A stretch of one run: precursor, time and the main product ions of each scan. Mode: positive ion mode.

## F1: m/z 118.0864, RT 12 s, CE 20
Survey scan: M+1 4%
strong (>30%): 118.085 114.785 100.299

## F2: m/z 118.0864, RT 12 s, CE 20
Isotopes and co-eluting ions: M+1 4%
strong (>30%): 118.091

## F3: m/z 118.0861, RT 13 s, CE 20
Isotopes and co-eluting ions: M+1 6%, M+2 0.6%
strong (>30%): 103.732 103.671 100.821

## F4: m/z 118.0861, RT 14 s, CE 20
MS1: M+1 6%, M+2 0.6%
strong (>30%): 118.085

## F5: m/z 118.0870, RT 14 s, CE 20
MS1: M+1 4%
strong (>30%): 113.361 105.615 103.723

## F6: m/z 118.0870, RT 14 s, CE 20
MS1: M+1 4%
strong (>30%): 118.089

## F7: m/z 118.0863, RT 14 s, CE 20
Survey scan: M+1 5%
strong (>30%): 118.086
medium (5-30%): 113.169

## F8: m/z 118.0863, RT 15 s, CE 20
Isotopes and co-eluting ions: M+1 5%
strong (>30%): 118.084
medium (5-30%): 118.159

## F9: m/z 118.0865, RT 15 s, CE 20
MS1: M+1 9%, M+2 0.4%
strong (>30%): 118.084
medium (5-30%): 109.244

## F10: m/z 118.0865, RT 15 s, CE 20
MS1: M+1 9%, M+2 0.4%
strong (>30%): 118.091 118.084

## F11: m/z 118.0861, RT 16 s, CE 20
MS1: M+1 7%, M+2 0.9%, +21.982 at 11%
strong (>30%): 118.084 116.214 115.688 102.838

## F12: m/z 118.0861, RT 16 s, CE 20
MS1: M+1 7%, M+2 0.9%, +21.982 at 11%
strong (>30%): 118.522 118.089 118.082

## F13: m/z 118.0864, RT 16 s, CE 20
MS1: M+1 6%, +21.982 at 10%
strong (>30%): 118.087
medium (5-30%): 107.072

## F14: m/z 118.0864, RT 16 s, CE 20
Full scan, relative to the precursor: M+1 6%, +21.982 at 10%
strong (>30%): 118.086

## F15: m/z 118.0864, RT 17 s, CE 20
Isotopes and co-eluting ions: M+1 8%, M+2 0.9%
strong (>30%): 118.085
medium (5-30%): 107.469 105.038

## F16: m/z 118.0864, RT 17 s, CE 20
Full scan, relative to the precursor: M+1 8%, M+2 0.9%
strong (>30%): 118.082

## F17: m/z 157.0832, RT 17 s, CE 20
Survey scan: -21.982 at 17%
strong (>30%): 111.052

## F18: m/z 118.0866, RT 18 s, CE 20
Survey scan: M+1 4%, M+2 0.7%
strong (>30%): 118.088

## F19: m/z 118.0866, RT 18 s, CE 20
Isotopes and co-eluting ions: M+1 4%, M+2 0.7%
strong (>30%): 118.090

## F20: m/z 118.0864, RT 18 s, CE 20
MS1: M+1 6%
strong (>30%): 118.089 118.080

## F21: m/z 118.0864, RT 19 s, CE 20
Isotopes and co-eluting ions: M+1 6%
strong (>30%): 118.089

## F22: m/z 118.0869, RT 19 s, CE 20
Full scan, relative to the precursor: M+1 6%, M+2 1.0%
strong (>30%): 118.093 118.084

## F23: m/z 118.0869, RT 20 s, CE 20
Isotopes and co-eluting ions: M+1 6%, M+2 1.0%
strong (>30%): 118.093 118.083

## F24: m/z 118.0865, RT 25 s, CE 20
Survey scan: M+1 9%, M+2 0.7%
strong (>30%): 118.085

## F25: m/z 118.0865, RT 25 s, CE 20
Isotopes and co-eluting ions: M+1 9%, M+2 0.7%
strong (>30%): 118.090 118.082

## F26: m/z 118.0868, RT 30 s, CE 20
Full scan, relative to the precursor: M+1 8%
strong (>30%): 118.086 111.078

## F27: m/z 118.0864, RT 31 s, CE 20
strong (>30%): 118.086 109.000

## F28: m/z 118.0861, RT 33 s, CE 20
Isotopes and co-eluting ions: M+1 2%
strong (>30%): 118.092

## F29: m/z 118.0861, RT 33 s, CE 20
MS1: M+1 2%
strong (>30%): 118.091

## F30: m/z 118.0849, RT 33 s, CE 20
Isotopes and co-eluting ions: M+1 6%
strong (>30%): 108.311

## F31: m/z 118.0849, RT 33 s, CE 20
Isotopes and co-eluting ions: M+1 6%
strong (>30%): 118.088 118.077

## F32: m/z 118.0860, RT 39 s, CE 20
strong (>30%): 116.108 102.515

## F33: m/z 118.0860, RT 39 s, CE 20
strong (>30%): 118.088

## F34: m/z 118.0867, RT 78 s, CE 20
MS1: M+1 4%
strong (>30%): 118.092

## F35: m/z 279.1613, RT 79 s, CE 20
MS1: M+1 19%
strong (>30%): 149.023
medium (5-30%): 150.027 150.019 121.028 121.018
weak (<5%): 150.038 149.002 133.013

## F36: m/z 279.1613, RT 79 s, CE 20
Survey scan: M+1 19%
strong (>30%): 149.025
medium (5-30%): 150.028 121.031
weak (<5%): 155.985 151.022 121.023

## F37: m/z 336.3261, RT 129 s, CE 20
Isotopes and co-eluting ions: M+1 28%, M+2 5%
strong (>30%): 252.274 158.906 151.146 137.100 126.096 119.089 113.107 111.079 109.101 107.087

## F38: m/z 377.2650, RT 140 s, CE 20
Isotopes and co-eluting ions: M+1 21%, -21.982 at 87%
strong (>30%): 364.306 223.131 210.112 107.084

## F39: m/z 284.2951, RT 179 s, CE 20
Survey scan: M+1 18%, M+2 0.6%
strong (>30%): 211.145 151.114 129.075 116.107 113.069 113.054 111.118 111.040 107.087 102.091

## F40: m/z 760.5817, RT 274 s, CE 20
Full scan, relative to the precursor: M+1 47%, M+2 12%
strong (>30%): 184.074
medium (5-30%): 760.582 185.078

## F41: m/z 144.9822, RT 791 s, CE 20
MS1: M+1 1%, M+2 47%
strong (>30%): 117.201

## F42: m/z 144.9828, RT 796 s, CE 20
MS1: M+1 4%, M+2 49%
strong (>30%): 103.961

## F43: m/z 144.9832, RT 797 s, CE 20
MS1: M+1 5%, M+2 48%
strong (>30%): 105.956

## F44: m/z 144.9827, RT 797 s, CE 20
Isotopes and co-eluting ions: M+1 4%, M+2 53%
strong (>30%): 103.954

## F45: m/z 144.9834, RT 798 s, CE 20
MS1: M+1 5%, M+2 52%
strong (>30%): 105.955

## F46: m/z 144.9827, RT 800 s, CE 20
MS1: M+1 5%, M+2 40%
strong (>30%): 103.953

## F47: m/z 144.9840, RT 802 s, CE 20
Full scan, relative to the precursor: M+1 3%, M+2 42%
strong (>30%): 103.947

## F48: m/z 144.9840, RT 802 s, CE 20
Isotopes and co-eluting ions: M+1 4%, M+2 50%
strong (>30%): 103.949

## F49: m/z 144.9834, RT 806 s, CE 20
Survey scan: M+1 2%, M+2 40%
strong (>30%): 103.955

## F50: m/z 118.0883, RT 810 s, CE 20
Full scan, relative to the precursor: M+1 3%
strong (>30%): 118.088

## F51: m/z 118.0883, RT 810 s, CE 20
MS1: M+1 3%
strong (>30%): 118.089

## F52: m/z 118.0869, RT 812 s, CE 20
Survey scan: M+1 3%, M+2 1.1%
strong (>30%): 118.092 118.083

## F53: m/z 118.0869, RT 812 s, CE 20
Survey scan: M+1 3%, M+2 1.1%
strong (>30%): 118.087

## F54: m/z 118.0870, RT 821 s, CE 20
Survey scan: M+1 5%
strong (>30%): 102.067

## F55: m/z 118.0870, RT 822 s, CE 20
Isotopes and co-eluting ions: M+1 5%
strong (>30%): 118.090 118.065

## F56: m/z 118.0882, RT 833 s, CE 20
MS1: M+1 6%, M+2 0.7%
strong (>30%): 118.087 116.354

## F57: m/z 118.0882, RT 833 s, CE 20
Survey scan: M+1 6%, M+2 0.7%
strong (>30%): 118.087

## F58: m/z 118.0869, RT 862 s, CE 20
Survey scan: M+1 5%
strong (>30%): 118.086
medium (5-30%): 104.538

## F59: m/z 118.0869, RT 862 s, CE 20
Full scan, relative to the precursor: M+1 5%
strong (>30%): 118.090

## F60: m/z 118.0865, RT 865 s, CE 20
strong (>30%): 106.955

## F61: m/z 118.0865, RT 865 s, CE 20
strong (>30%): 118.086

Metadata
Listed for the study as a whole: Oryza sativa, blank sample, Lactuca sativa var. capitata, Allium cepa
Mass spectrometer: Waters Xevo G2 Q-Tof
This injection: tissue: caryopsis; organism: Oryza rufipogon; biomaterial provider: National BioResource Project; strain: W1866
Data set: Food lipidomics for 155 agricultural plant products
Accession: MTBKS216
